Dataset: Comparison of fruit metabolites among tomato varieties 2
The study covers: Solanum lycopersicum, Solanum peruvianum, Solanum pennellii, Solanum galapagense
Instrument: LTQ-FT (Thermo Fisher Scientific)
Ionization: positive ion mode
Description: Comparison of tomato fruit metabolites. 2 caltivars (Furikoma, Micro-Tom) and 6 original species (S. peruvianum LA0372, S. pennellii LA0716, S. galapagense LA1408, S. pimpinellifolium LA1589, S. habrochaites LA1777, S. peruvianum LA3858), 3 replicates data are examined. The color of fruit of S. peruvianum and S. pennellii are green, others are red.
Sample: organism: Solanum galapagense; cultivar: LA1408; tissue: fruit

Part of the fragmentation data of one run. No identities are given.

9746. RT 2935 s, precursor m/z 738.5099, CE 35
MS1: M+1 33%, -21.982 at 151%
597.3643 100

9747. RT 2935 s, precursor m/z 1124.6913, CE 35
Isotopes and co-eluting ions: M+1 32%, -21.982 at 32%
995.5378 7
1038.6301 3
1065.7969 36
1066.6340 100
1067.5695 4
1096.6423 5
1105.7988 8
1106.6719 27

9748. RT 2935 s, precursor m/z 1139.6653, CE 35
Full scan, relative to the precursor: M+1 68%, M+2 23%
1010.5989 4
1081.5594 100
1082.6853 4
1121.6108 40

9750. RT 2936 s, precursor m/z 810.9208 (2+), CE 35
666.0451 11
679.8043 27
680.4669 22
736.6473 100
787.9444 13
788.7143 7
1065.4348 7
1164.4563 14
1165.5258 9
1221.5461 7

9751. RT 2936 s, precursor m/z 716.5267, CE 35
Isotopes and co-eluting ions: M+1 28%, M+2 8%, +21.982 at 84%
575.4456 100

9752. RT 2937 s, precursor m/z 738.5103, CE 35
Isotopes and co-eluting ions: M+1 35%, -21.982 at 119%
597.4533 100

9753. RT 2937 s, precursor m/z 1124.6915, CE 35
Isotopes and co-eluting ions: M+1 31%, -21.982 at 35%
995.5686 9
1038.6277 4
1065.6411 33
1066.5845 100
1096.6373 5
1105.7828 6
1106.6586 25

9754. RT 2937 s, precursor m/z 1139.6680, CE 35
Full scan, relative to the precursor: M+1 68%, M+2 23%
1010.5221 4
1053.4963 4
1081.5500 100
1082.5361 4
1111.4678 3
1121.6014 40

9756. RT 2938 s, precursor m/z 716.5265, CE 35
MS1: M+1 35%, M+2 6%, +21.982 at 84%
575.4264 100

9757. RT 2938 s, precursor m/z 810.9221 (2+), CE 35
665.9941 13
679.7723 28
680.4396 24
722.5950 14
736.5378 100
737.3784 9
787.7450 10
788.5743 9
1164.4860 16
1165.5186 10

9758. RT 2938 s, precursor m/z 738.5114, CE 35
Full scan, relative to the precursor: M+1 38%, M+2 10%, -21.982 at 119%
597.3918 100

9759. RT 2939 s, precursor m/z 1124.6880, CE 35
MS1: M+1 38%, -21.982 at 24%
994.6196 3
995.6483 7
1038.5656 4
1065.7473 43
1066.6394 100
1067.5886 4
1096.7737 4
1105.6410 7
1106.6361 27

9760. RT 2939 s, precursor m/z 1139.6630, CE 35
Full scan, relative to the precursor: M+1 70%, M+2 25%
1010.6069 4
1053.5530 3
1081.5684 100
1082.6992 4
1121.5601 38

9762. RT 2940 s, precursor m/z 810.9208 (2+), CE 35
680.0146 55
722.3657 10
723.1496 9
736.5201 100
737.3945 12
788.0303 16
1065.3901 9
1164.5439 17
1165.5555 12
1221.5836 7

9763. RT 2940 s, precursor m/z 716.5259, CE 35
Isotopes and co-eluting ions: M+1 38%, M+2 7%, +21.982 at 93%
575.4285 100

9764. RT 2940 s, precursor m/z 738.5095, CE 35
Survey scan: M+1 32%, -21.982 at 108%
597.4305 100

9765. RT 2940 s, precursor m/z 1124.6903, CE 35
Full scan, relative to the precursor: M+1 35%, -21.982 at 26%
995.6066 7
1038.5724 4
1065.5024 29
1066.5813 100
1096.6433 4
1105.9065 10
1106.6760 21

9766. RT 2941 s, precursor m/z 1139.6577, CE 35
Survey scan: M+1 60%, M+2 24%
1010.5696 3
1081.5131 100
1082.5139 4
1111.6105 3
1121.5404 38

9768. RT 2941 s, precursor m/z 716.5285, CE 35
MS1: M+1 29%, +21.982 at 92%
575.4291 100

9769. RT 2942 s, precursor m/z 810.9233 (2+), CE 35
665.9894 21
680.0466 92
722.3485 12
736.3079 100
736.9415 91
788.1360 33
793.1591 14
1065.4456 12
1164.5317 30
1165.5416 15

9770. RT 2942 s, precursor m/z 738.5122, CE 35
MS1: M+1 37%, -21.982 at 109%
597.4081 100

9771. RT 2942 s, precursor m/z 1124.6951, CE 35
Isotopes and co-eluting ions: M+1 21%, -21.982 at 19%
994.5549 3
995.5787 7
1038.6008 5
1065.7151 57
1066.6182 100
1067.5452 3
1096.6802 3
1105.6541 11
1106.6536 30

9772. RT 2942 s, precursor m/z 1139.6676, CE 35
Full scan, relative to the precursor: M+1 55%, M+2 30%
1010.5647 4
1053.5891 3
1081.5142 100
1082.5470 5
1111.5037 3
1121.5603 38

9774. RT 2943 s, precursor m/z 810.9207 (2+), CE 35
666.0778 25
680.0264 92
722.4526 19
736.2825 100
736.9668 95
787.7978 17
788.5766 17
793.3960 18
1164.4827 31
1221.5234 17

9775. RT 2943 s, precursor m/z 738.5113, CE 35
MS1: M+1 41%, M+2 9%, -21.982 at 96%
597.4720 100

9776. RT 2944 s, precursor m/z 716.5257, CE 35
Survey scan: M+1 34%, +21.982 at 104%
575.4326 100

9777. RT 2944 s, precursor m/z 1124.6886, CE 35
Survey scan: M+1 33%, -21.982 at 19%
994.5557 5
995.6241 7
1038.6320 4
1065.6599 66
1066.6140 100
1096.5803 3
1105.6260 14
1106.6012 26

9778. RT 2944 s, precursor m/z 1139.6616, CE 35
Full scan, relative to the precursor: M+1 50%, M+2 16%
1010.4996 3
1081.5243 100
1082.4851 4
1121.6027 40

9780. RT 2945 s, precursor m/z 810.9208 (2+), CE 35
679.8254 23
680.4568 25
722.5778 17
736.5485 100
737.4927 12
787.8749 11
788.5547 12
793.2084 10
1164.4734 17
1221.5050 10

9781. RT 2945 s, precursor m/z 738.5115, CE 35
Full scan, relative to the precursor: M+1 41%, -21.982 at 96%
597.3734 100

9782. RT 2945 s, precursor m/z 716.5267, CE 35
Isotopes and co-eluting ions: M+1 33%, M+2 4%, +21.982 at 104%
575.4367 100

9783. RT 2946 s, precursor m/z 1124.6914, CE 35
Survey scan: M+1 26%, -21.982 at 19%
995.5831 8
1038.6621 4
1065.7876 31
1066.6282 100
1067.6162 5
1096.6350 4
1105.7192 5
1106.6147 25

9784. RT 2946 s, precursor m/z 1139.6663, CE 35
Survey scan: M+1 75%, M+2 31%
1010.4922 4
1081.5708 100
1082.5173 3
1121.6036 38

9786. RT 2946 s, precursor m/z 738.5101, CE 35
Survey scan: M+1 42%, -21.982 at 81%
597.5034 100

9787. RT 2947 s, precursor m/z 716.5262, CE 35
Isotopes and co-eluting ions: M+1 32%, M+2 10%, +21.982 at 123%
575.5227 100

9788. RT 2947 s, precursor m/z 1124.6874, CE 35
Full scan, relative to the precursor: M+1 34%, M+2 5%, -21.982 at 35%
995.5422 7
1038.6207 3
1065.7581 33
1066.6608 100
1067.6326 3
1096.5543 3
1105.8225 7
1106.6431 24

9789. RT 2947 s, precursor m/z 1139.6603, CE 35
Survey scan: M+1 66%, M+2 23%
1010.5269 4
1053.6404 3
1081.5598 100
1082.6874 4
1121.5468 38

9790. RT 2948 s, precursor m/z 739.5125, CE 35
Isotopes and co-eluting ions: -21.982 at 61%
597.5870 31
598.5435 100

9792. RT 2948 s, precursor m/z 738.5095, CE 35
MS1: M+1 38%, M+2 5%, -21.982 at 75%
597.4127 100

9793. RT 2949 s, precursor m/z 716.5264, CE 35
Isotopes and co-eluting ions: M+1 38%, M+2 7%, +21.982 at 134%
575.4026 100

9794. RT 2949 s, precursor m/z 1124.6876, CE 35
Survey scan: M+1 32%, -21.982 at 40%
994.5621 4
995.5696 6
1038.6947 4
1065.6010 61
1066.5938 100
1096.7177 4
1105.6396 14
1106.6079 25

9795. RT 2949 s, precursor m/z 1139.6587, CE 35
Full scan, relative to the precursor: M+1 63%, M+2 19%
1010.5530 5
1081.5852 100
1082.5310 3
1121.6044 39

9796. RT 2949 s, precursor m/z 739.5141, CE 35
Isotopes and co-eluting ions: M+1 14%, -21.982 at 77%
597.5812 18
598.4444 100

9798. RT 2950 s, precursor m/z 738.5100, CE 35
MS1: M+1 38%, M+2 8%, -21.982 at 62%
597.4194 100

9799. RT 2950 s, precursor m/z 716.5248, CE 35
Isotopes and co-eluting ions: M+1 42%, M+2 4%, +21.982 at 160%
575.4023 100

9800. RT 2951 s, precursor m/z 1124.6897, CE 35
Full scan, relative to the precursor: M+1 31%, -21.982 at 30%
995.5701 7
1038.6149 4
1065.7366 23
1066.6255 100
1105.8865 5
1106.6553 25

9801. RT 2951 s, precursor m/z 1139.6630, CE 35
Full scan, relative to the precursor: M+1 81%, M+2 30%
1010.6014 5
1053.5599 3
1081.5626 100
1121.5406 38

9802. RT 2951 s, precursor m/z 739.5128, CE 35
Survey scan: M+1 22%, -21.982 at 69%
597.5207 27
598.4126 100

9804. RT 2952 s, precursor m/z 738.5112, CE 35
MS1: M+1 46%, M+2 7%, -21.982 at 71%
597.3854 100

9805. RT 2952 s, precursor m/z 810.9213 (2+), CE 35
679.7739 43
680.4671 45
722.3648 15
723.0722 15
736.3101 100
737.0306 72
788.1127 30
1065.4064 14
1164.4587 26
1165.5607 20

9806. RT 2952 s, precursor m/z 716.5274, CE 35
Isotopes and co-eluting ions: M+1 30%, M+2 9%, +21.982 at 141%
575.4073 100

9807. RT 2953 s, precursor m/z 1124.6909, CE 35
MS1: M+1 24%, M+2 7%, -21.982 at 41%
995.5890 7
1038.6652 3
1066.4856 100
1067.6477 3
1096.7051 4
1106.5667 24

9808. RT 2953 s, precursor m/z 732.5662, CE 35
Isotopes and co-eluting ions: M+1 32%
547.2478 5
552.5456 10
570.4249 100
701.2462 3

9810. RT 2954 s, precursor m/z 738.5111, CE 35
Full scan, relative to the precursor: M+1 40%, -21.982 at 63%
597.4323 100

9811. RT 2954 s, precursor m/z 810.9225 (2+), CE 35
665.8834 17
679.7808 52
680.4749 45
722.4052 14
736.2885 100
736.9810 84
788.0434 29
1065.4500 18
1164.4860 30
1165.5552 16

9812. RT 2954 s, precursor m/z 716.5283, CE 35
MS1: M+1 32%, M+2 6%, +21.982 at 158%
575.4254 100

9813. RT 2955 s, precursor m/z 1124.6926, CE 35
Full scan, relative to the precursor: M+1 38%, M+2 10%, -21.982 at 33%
995.5554 7
1038.7625 4
1065.8204 12
1066.6116 100
1067.5745 4
1096.6454 4
1106.6138 24

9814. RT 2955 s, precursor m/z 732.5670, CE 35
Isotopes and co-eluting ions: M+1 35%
552.5349 14
570.3678 100
591.4271 5
701.1253 3
714.6002 6

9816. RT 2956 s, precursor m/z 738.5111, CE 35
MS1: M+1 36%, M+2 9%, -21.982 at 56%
597.4189 100

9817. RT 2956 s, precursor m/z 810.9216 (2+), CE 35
666.1008 12
680.0126 49
736.5432 100
737.4022 13
787.7753 9
788.4069 11
1065.4124 7
1164.4719 15
1165.5229 8
1221.5154 8

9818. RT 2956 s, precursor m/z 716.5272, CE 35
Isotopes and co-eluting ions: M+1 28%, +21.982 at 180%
575.4284 100

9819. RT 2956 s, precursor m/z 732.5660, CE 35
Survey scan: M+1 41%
552.5854 11
570.3079 100
591.2741 6

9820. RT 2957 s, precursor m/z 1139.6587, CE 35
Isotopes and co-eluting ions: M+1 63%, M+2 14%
1010.4182 4
1081.5149 100
1082.6370 3
1121.5533 38

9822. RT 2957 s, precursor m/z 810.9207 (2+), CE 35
679.8345 28
680.5673 29
722.3489 8
736.5954 100
737.3814 11
788.0217 18
793.5391 9
1065.4358 9
1164.4734 17
1165.4812 10

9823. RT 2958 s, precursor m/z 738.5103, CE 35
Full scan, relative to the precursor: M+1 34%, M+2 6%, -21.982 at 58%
597.3867 100

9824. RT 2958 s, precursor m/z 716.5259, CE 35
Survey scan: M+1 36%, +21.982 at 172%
575.5010 100

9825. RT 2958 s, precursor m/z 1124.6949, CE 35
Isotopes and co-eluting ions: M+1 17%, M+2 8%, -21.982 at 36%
995.6123 7
1038.6350 3
1065.6991 24
1066.6199 100
1067.6162 3
1096.6926 4
1105.8362 6
1106.6536 22

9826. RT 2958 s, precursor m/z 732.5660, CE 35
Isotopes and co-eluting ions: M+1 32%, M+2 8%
552.4793 11
570.4603 100
591.5297 5
714.2316 4

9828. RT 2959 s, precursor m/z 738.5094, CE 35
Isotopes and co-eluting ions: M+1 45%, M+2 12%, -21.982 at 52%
597.4301 100

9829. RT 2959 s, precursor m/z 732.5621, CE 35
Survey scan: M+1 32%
410.4693 4
552.4812 13
570.3068 100
714.5226 3

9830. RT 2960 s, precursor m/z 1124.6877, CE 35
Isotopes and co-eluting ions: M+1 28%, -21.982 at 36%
994.4917 4
995.5802 7
1038.5966 4
1065.5837 33
1066.5869 100
1067.6002 3
1096.5636 4
1105.5916 6
1106.6028 27

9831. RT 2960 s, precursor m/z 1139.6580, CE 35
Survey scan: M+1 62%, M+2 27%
1010.5875 3
1081.5374 100
1121.6110 35

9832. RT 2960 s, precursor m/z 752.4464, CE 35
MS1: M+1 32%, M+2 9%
247.0312 100
270.9742 10
396.3029 15
470.2241 8
630.0347 25
662.0237 10
662.9141 15
670.9536 52
671.9783 18
716.4985 8

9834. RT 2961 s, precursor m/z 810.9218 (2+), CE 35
666.0093 26
679.7947 57
680.4769 38
736.3084 98
736.9676 100
788.1298 35
793.1456 15
1164.4702 31
1165.5062 17
1221.5623 15

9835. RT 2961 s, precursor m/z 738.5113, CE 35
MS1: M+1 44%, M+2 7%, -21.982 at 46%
597.3734 100

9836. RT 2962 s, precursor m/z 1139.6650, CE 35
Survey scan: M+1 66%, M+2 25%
1010.5621 4
1053.5498 4
1081.5601 100
1082.5571 3
1121.5717 39

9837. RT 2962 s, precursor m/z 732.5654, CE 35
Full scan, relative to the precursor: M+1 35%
251.1796 5
410.6534 14
552.5330 10
570.4402 100
591.2824 7

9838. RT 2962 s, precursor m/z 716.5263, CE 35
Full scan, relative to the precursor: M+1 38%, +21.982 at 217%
575.4321 100

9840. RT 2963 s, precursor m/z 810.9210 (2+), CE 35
666.0462 11
680.0842 51
722.5854 10
736.5596 100
737.4029 11
788.0810 19
793.0021 6
1164.4427 18
1165.5873 8
1221.4635 6

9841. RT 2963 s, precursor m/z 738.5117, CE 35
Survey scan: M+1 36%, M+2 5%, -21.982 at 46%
597.4212 100

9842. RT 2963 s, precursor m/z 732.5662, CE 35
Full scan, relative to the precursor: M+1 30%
501.2578 4
552.4974 13
570.3781 100
591.4563 4
714.5510 4

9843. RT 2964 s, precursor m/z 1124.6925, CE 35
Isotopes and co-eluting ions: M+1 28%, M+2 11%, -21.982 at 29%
994.6216 4
995.5933 7
1038.6333 4
1065.5878 35
1066.5659 100
1067.6361 3
1096.6833 4
1105.7576 10
1106.6512 25

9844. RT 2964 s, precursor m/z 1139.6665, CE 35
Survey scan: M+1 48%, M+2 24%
1010.5909 4
1053.5026 3
1081.5488 100
1111.7549 3
1121.5939 37

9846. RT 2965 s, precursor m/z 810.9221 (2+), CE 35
666.0140 18
680.0501 79
722.6691 23
736.3570 100
737.1025 62
788.0582 24
793.1834 16
1065.5322 13
1164.5248 29
1165.5247 16

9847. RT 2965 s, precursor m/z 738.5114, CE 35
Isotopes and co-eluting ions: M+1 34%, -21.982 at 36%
597.4053 100

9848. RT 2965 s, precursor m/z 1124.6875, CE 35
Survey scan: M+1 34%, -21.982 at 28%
994.5452 5
995.5715 7
1038.6060 4
1065.5697 51
1066.5863 100
1067.6455 3
1096.6465 4
1105.7079 12
1106.6680 25

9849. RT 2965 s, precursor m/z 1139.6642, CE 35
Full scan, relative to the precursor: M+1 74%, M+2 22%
1010.5259 4
1081.5642 100
1082.5872 4
1111.4656 3
1121.5959 42

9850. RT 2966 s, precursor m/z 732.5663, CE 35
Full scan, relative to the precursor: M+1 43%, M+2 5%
552.4651 8
570.4451 100
591.6913 4

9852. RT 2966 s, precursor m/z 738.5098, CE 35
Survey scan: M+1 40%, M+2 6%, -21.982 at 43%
597.4055 100

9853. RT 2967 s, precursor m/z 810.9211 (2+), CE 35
665.9929 23
680.1718 98
722.5426 23
736.2727 100
736.9740 92
788.1035 32
793.4820 16
1164.5220 28
1165.4829 19
1221.4944 16

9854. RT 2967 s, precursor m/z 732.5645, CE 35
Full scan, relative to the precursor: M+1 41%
251.1170 4
547.4427 4
552.5183 5
570.3616 100
591.4051 4

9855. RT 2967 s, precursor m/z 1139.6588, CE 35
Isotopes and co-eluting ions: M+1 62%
1010.4873 3
1081.5405 100
1121.5569 38

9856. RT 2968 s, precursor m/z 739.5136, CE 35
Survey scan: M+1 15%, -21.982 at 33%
597.6387 20
598.4175 100

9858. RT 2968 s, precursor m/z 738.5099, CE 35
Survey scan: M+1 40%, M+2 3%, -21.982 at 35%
597.4356 100

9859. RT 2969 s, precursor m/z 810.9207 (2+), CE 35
666.1190 28
679.8000 47
680.4548 48
723.0007 13
736.2976 100
736.9431 90
788.0622 34
1065.4231 14
1164.4678 31
1165.5156 17

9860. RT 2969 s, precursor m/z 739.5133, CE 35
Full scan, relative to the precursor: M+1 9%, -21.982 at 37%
597.6363 35
598.4549 100

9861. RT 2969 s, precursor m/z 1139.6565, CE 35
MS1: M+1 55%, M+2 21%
1010.5166 4
1081.5405 100
1082.5569 3
1121.5332 39

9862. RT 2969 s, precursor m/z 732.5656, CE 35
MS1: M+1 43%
410.3725 7
552.4152 8
570.4044 100
591.5472 3

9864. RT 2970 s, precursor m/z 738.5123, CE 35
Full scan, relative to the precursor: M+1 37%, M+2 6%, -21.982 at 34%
597.3652 100

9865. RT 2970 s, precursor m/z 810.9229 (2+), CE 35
666.0917 16
680.0536 53
680.9332 8
722.5667 10
736.5816 100
737.4052 13
788.1191 23
793.1251 8
1164.5646 18
1165.5557 12
